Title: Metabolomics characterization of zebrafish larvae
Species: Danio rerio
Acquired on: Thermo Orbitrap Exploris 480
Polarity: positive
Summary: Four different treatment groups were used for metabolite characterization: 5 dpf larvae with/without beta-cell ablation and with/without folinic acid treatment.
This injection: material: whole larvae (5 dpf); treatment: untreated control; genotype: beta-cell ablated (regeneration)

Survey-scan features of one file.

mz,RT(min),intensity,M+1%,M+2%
94.045,7.12,9.8e4,-,-
202.073,7.12,8.3e4,-,-
77.091,7.13,6.2e5,-,-
192.108,7.13,4.6e5,-,-
148.004,7.13,4.3e5,-,-
361.140,7.13,3.1e5,-,-
334.140,7.13,3.0e5,-,-
329.065,7.13,2.7e5,-,-
150.112,7.13,2.5e5,-,-
838.183,7.13,1.9e5,-,-
523.047,7.13,1.9e5,-,-
512.308,7.13,1.8e5,-,-
91.054,7.13,1.7e5,-,-
107.049,7.13,1.6e5,-,-
95.049,7.13,1.3e5,-,-
316.187,7.13,1.2e5,-,-
217.118,7.13,1.2e5,-,-
199.144,7.13,8.6e4,-,-
260.161,7.14,4.3e5,-,-
174.113,7.14,3.6e5,-,-
682.140,7.14,3.1e5,-,-
387.036,7.14,3.1e5,-,-
398.034,7.14,2.3e5,-,-
193.073,7.14,1.7e5,-,-
188.176,7.14,1.4e5,-,-
223.108,7.14,1.3e5,-,-
300.108,7.14,1.2e5,-,-
559.122,7.14,1.2e5,-,-
200.197,7.14,1.2e5,-,-
259.138,7.14,8.5e4,-,-
281.113,7.16,3.6e5,26,-
82.053,7.16,2.8e5,-,-
807.154,7.16,2.1e5,-,-
302.211,7.16,1.5e5,-,-
501.067,7.16,1.4e5,-,-
363.155,7.16,1.0e5,-,-
79.029,7.16,8.0e4,-,-
118.081,7.17,3.4e5,-,-
158.154,7.17,2.3e5,-,-
127.021,7.17,1.9e5,-,-
131.904,7.17,1.6e5,-,-
794.166,7.17,1.5e5,-,-
163.978,7.17,1.3e5,-,-
108.011,7.17,1.2e5,-,-
420.180,7.17,1.2e5,-,-
249.115,7.18,7.1e5,-,-
795.169,7.18,4.8e5,-,-
555.824,7.18,3.4e5,48,-
253.032,7.18,1.9e5,-,-
376.051,7.18,1.8e5,-,-
564.230,7.18,1.4e5,-,-
152.057,7.18,1.3e5,-,-
85.029,7.18,1.2e5,-,-
253.118,7.18,1.1e5,-,-
822.229,7.18,1.1e5,-,-
201.124,7.18,9.0e4,-,-
798.171,7.18,8.9e4,-,-
111.055,7.18,8.6e4,-,-
157.064,7.18,8.1e4,-,-
122.081,7.18,7.8e4,-,-
288.075,7.19,4.8e5,-,-
378.134,7.19,4.3e5,-,-
358.136,7.19,3.2e5,-,-
273.145,7.19,3.1e5,-,-
205.120,7.19,2.6e5,-,-
301.089,7.19,2.4e5,-,-
263.087,7.19,2.4e5,-,-
552.106,7.19,2.4e5,-,-
391.158,7.19,2.2e5,-,-
562.251,7.19,1.3e5,-,-
233.077,7.19,1.2e5,-,-
335.091,7.19,1.2e5,-,-
159.113,7.19,1.0e5,-,-
198.037,7.19,1.0e5,-,-
241.102,7.19,9.9e4,-,-
233.150,7.20,5.1e5,12,-
475.240,7.20,5.0e5,25,-
319.100,7.20,4.3e5,-,-
384.115,7.20,3.5e5,-,-
176.055,7.20,3.0e5,-,-
122.093,7.20,3.0e5,-,-
215.018,7.20,2.8e5,-,-
279.157,7.20,2.5e5,-,-
206.066,7.20,2.5e5,-,-
156.032,7.20,2.1e5,-,-
76.088,7.20,1.9e5,-,-
457.112,7.20,1.6e5,-,-
304.114,7.20,1.5e5,-,-
74.024,7.20,1.4e5,-,-
252.073,7.20,1.3e5,-,-
178.059,7.20,1.1e5,-,-
389.203,7.20,1.1e5,-,-
102.091,7.20,1.0e5,-,-
327.130,7.20,8.7e4,-,-
200.023,7.20,7.7e4,-,-
70.065,7.21,4.9e5,-,-
374.131,7.21,4.2e5,15,-
302.121,7.21,1.9e5,-,-
355.012,7.21,1.6e5,-,-
197.078,7.21,1.6e5,-,-
548.816,7.21,1.0e5,-,-
134.056,7.22,7.2e5,-,-
364.129,7.22,6.5e5,-,-
347.094,7.22,6.3e5,-,-
458.225,7.22,5.2e5,23,-
378.205,7.22,4.0e5,-,-
788.367,7.22,3.9e5,39,-
802.383,7.22,2.7e5,45,-
555.278,7.22,2.5e5,-,-
530.246,7.22,1.8e5,-,-
363.126,7.22,1.7e5,-,-
117.030,7.22,1.4e5,-,-
346.198,7.22,1.4e5,-,-
367.128,7.22,1.2e5,-,-
401.061,7.22,1.2e5,-,-
360.126,7.22,1.2e5,-,-
346.090,7.22,1.1e5,-,-
343.160,7.22,1.0e5,-,-
501.230,7.22,9.7e4,-,-
304.010,7.22,9.2e4,-,-
478.157,7.22,8.5e4,-,-
276.109,7.22,8.4e4,-,-
311.124,7.23,7.2e5,13,-
141.066,7.23,5.9e5,-,-
274.175,7.23,5.5e5,-,-
390.187,7.23,5.0e5,-,-
310.113,7.23,4.8e5,-,-
678.342,7.23,4.8e5,-,-
304.137,7.23,4.4e5,-,-
138.055,7.23,4.2e5,-,-
551.245,7.23,4.2e5,-,-
229.106,7.23,4.0e5,-,-
556.261,7.23,3.8e5,26,-
461.224,7.23,3.5e5,-,-
305.098,7.23,3.5e5,-,-
318.166,7.23,3.3e5,-,-
213.123,7.23,3.2e5,-,-
473.224,7.23,3.2e5,29,-
175.108,7.23,3.1e5,-,-
703.169,7.23,2.7e5,-,-
372.151,7.23,2.6e5,-,-
292.125,7.23,2.5e5,-,-
274.092,7.23,2.4e5,-,-
546.277,7.23,2.2e5,26,-
279.101,7.23,2.0e5,-,-
332.182,7.23,1.7e5,-,-
376.172,7.23,1.7e5,-,-
550.241,7.23,1.6e5,-,-
377.242,7.23,1.6e5,-,-
429.235,7.23,1.5e5,-,-
523.164,7.23,1.4e5,-,-
604.282,7.23,1.4e5,-,-
677.338,7.23,1.3e5,-,-
215.066,7.23,1.1e5,-,-
185.055,7.23,1.1e5,-,-
287.138,7.23,1.1e5,-,-
702.166,7.23,1.1e5,-,-
273.172,7.23,1.1e5,-,-
557.151,7.23,1.1e5,-,-
377.202,7.23,1.0e5,-,-
377.142,7.23,9.7e4,-,-
590.267,7.23,9.2e4,-,-
370.052,7.23,9.0e4,-,-
435.607,7.23,8.9e4,-,-
467.305,7.23,8.8e4,-,-
333.085,7.23,8.5e4,-,-
565.138,7.23,8.3e4,-,-
358.197,7.25,3.8e5,-,-
587.267,7.25,3.0e5,19,-
187.108,7.25,2.3e5,-,-
292.103,7.25,1.8e5,-,-
725.168,7.25,1.7e5,-,-
842.426,7.25,1.6e5,50,-
361.082,7.25,1.5e5,-,-
462.219,7.25,1.3e5,-,-
375.115,7.25,1.3e5,-,-
784.143,7.25,1.3e5,-,-
334.161,7.25,1.1e5,-,-
215.103,7.25,1.0e5,-,-
333.116,7.25,8.9e4,-,-
210.062,7.25,8.8e4,-,-
789.163,7.25,8.5e4,-,-
303.133,7.25,8.3e4,-,-
447.209,7.25,8.3e4,-,-
170.092,7.25,7.9e4,-,-
362.085,7.26,7.5e5,-,-
628.137,7.26,7.4e5,-,-
121.081,7.26,4.8e5,-,-
625.116,7.26,3.8e5,29,-
362.192,7.26,3.5e5,-,-
394.140,7.26,2.5e5,-,-
393.137,7.26,2.4e5,-,-
190.107,7.26,2.3e5,-,-
117.068,7.26,2.3e5,-,-
630.071,7.26,1.6e5,-,-
723.152,7.26,1.5e5,-,-
398.141,7.26,1.4e5,-,-
645.164,7.26,1.1e5,-,-
120.078,7.26,8.0e4,-,-
419.200,7.26,7.9e4,-,-
